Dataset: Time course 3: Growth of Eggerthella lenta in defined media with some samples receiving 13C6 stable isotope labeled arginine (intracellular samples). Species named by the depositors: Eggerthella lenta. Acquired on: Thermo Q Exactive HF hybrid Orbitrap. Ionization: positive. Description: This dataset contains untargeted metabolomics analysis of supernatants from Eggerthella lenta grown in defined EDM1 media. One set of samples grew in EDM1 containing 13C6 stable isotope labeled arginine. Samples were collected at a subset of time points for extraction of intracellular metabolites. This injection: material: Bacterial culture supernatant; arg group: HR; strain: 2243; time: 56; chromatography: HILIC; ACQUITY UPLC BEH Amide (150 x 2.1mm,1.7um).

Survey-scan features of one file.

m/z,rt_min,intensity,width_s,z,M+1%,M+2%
126.0551,8.82,4.8e4,3,-,-,-
77.0389,8.83,7.7e5,2,-,-,-
383.2147,8.83,3.0e5,4,-,-,-
142.0040,8.83,1.9e5,44,-,-,-
196.1800,8.83,1.8e5,24,-,-,-
175.1192,8.83,1.7e5,9,-,-,-
380.2044,8.83,1.3e5,3,-,-,-
417.1587,8.83,1.2e5,4,-,-,-
597.2699,8.83,1.0e5,7,1,56,-
253.1738,8.83,8.5e4,3,-,-,-
89.0895,8.83,8.5e4,6,-,-,-
619.2520,8.83,6.2e4,2,-,-,-
219.0760,8.84,4.7e5,5,-,-,-
199.0885,8.84,2.7e5,7,-,-,-
198.0849,8.84,2.6e5,9,-,-,-
196.1778,8.84,1.8e5,5,-,-,-
379.2014,8.84,1.4e5,4,-,-,-
416.1548,8.84,1.2e5,10,-,-,-
202.0989,8.84,1.1e5,6,-,-,-
222.0775,8.84,5.7e4,6,-,-,-
415.1493,8.84,4.7e4,6,-,-,-
208.1564,8.85,3.3e5,3,-,-,-
92.0370,8.85,2.0e5,27,-,-,-
277.0694,8.85,1.1e5,15,-,-,-
205.1019,8.85,6.5e4,4,-,-,-
215.0623,8.85,5.0e4,5,-,-,-
195.1230,8.85,4.4e4,11,-,-,-
181.1125,8.86,6.9e4,3,-,-,-
77.0389,8.87,6.4e5,3,-,-,-
114.0915,8.88,3.6e5,38,-,-,-
88.0758,8.88,2.0e5,4,-,-,-
198.1769,8.89,2.2e5,7,-,-,-
214.0709,8.90,4.2e5,4,-,-,-
214.0352,8.90,2.5e5,4,-,-,-
118.0696,8.90,4.6e4,4,-,-,-
217.0825,8.90,4.5e4,3,-,-,-
232.1143,8.90,4.4e4,3,-,-,-
196.1656,8.91,4.0e5,3,1,24,-
212.1748,8.91,7.3e4,7,-,-,-
203.1503,8.92,3.2e5,4,-,-,-
210.1743,8.92,3.0e5,4,-,-,-
216.0808,8.92,1.3e5,12,-,-,-
119.0856,8.92,6.4e4,10,-,-,-
77.0389,8.93,7.4e5,3,-,-,-
87.0918,8.93,5.1e5,5,-,-,-
196.1616,8.93,2.6e5,14,-,-,-
226.0871,8.93,1.5e5,9,-,-,-
97.9689,8.93,1.1e5,26,-,-,-
196.1561,8.93,8.6e4,12,-,-,-
122.0813,8.93,8.3e4,22,-,-,-
304.0303,8.93,6.1e4,12,-,-,-
276.0660,8.93,4.8e4,9,-,-,-
198.1814,8.94,1.6e5,12,-,-,-
225.0834,8.94,6.1e4,12,-,-,-
214.1501,8.95,2.9e5,9,-,-,-
75.0999,8.95,1.8e5,4,-,-,-
125.0711,8.95,7.5e4,21,-,-,-
349.0744,8.95,7.0e4,4,-,-,-
350.0777,8.95,6.0e4,4,-,-,-
222.1734,8.95,5.6e4,2,-,-,-
64.0159,8.95,4.9e4,18,-,-,-
158.0349,8.95,4.6e4,10,-,-,-
348.0713,8.95,4.4e4,4,-,-,-
60.0446,8.96,3.3e5,6,-,-,-
157.0838,8.96,4.5e4,16,-,-,-
208.1806,8.96,4.3e4,22,-,-,-
214.1464,8.97,3.1e5,8,-,-,-
95.0492,8.97,2.6e5,3,-,-,-
196.1829,8.97,1.3e5,6,-,-,-
214.9776,8.97,1.0e5,5,-,-,-
213.2074,8.97,9.7e4,5,-,-,-
108.1399,8.98,3.3e5,3,-,-,-
106.0500,8.98,1.0e5,6,-,-,-
198.1180,8.98,8.2e4,3,-,-,-
87.0918,9.00,4.5e5,3,-,-,-
584.3582,9.00,4.5e4,14,-,-,-
140.9618,9.01,5.2e4,12,-,-,-
248.1797,9.03,7.5e4,4,-,-,-
232.1143,9.03,4.9e4,5,-,-,-
213.9675,9.03,4.4e4,3,-,-,-
326.0470,9.04,2.9e5,4,-,-,-
348.0292,9.04,6.6e4,4,-,-,-
159.0268,9.04,6.2e4,13,-,-,-
328.0537,9.04,5.4e4,5,-,-,-
325.0436,9.05,2.8e5,4,-,-,-
327.0504,9.05,1.3e5,4,-,-,-
347.0260,9.05,7.4e4,4,-,-,-
60.0446,9.06,3.4e5,4,-,-,-
95.0493,9.06,2.9e5,6,-,-,-
142.0864,9.06,2.0e5,80,-,-,-
119.0856,9.06,6.7e4,15,-,-,-
140.9968,9.06,6.1e4,8,-,-,-
223.9883,9.06,6.1e4,44,-,-,-
207.1543,9.08,1.7e5,5,-,-,-
238.1678,9.08,7.8e4,3,-,-,-
215.0807,9.09,8.6e4,7,-,-,-
214.1379,9.09,6.2e4,4,-,-,-
213.2071,9.09,6.1e4,7,-,-,-
214.0286,9.11,1.7e5,5,-,-,-
214.1227,9.11,1.1e5,9,-,-,-
214.0602,9.11,9.5e4,6,-,-,-
168.0932,9.11,4.6e4,4,-,-,-
213.9682,9.11,4.6e4,7,-,-,-
95.0492,9.12,2.7e5,2,-,-,-
285.2248,9.12,1.9e5,4,-,-,-
167.0897,9.12,1.6e5,11,-,-,-
198.1961,9.12,6.9e4,14,-,-,-
214.0501,9.12,6.3e4,17,-,-,-
158.0346,9.12,4.4e4,6,-,-,-
60.0446,9.13,3.6e5,3,-,-,-
88.0758,9.13,1.8e5,4,-,-,-
214.0449,9.13,7.0e4,6,-,-,-
192.1347,9.14,3.2e5,4,-,-,-
70.0653,9.14,2.6e5,3,-,-,-
374.0454,9.14,2.4e5,4,-,-,-
156.0770,9.14,1.9e5,6,-,-,-
100.1122,9.14,1.5e5,24,-,-,-
354.0591,9.14,1.2e5,3,-,-,-
214.1260,9.14,8.4e4,20,-,-,-
133.0973,9.14,4.5e4,6,-,-,-
189.1349,9.15,4.7e5,3,-,-,-
87.0918,9.15,4.5e5,13,-,-,-
196.1591,9.15,3.7e5,5,-,-,-
375.0489,9.15,1.9e5,4,-,-,-
196.1803,9.15,1.8e5,21,-,-,-
215.1028,9.15,9.8e4,3,-,-,-
405.9829,9.15,5.7e4,3,-,-,-
139.9634,9.15,5.3e4,18,-,-,-
78.0422,9.15,4.8e4,7,-,-,-
110.0601,9.15,4.7e4,15,-,-,-
132.1078,9.15,4.5e4,11,-,-,-
190.1286,9.15,4.4e4,3,-,-,-
145.1702,9.15,4.3e4,13,-,-,-
115.0868,9.16,7.1e5,19,-,-,-
141.9588,9.16,5.9e5,85,1,5,-
90.0551,9.16,4.9e5,22,1,4,-
60.0446,9.16,3.4e5,5,-,-,-
215.1047,9.16,1.1e5,8,-,-,-
188.1398,9.16,9.3e4,3,-,-,-
113.9638,9.16,9.3e4,20,-,-,-
200.0746,9.16,5.1e4,11,-,-,-
95.0492,9.17,2.9e5,4,1,12,-
136.0620,9.17,1.7e5,30,-,-,-
219.0481,9.17,6.3e4,45,-,-,-
214.1326,9.17,5.4e4,5,-,-,-
159.0265,9.17,5.0e4,2,-,-,-
220.1651,9.18,2.2e5,3,-,-,-
142.9482,9.18,1.4e5,3,-,-,-
213.9749,9.18,6.3e4,9,-,-,-
234.1153,9.18,6.3e4,45,-,-,-
239.1496,9.18,4.4e4,9,-,-,-
214.0333,9.19,3.3e5,7,-,-,-
198.1769,9.19,2.4e5,6,-,-,-
196.1615,9.19,2.2e5,8,-,-,-
214.9724,9.19,1.7e5,8,-,-,-
215.0806,9.19,9.0e4,5,-,-,-
134.0448,9.19,8.6e4,9,-,-,-
389.8839,9.19,7.1e4,2,-,-,-
132.1045,9.19,6.1e4,8,-,-,-
136.0516,9.19,6.1e4,6,-,-,-
135.0483,9.20,1.3e5,11,-,-,-
124.0871,9.20,1.3e5,43,-,-,-
228.2323,9.20,5.4e4,38,-,-,-
214.0536,9.21,6.1e4,6,-,-,-
133.0991,9.22,5.2e4,4,-,-,-
87.0918,9.23,5.1e5,28,-,-,-
95.0492,9.23,3.4e5,6,-,-,-
214.1122,9.23,3.0e5,8,-,-,-
154.0170,9.23,1.0e5,4,-,-,-
193.9298,9.23,9.0e4,11,-,-,-
197.1680,9.23,8.7e4,12,-,-,-
416.8609,9.23,8.6e4,9,-,-,-
196.1514,9.23,6.4e4,12,-,-,-
234.9564,9.23,6.1e4,12,-,-,-
236.9569,9.23,5.4e4,20,-,-,-
196.2182,9.23,4.9e4,5,-,-,-
196.9611,9.24,3.6e5,7,-,-,-
179.1405,9.24,3.3e5,4,-,-,-
105.0449,9.24,1.8e5,21,-,-,-
214.0572,9.24,1.2e5,11,-,-,-
214.1189,9.24,9.4e4,8,-,-,-
419.3161,9.24,9.2e4,39,-,-,-
60.0639,9.24,4.7e4,9,-,-,-
214.1453,9.25,2.9e5,3,1,14,-
214.0297,9.25,2.6e5,7,-,-,-
214.2029,9.26,5.4e4,11,-,-,-
70.0652,9.27,2.4e5,4,-,-,-
278.8763,9.27,1.2e5,8,-,-,-
120.9662,9.27,9.2e4,10,-,-,-
106.0500,9.27,8.7e4,9,-,-,-
89.0597,9.27,6.5e4,45,-,-,-
115.0867,9.28,6.3e5,5,-,-,-
90.0551,9.28,5.0e5,8,-,-,-
60.0446,9.28,3.6e5,7,-,-,-
231.1302,9.28,6.7e4,14,-,-,-
218.9437,9.30,5.3e4,11,-,-,-
100.1122,9.31,1.2e5,4,-,-,-
197.1681,9.31,8.4e4,16,-,-,-
448.8354,9.31,6.1e4,13,-,-,-
300.8583,9.31,4.9e4,8,-,-,-
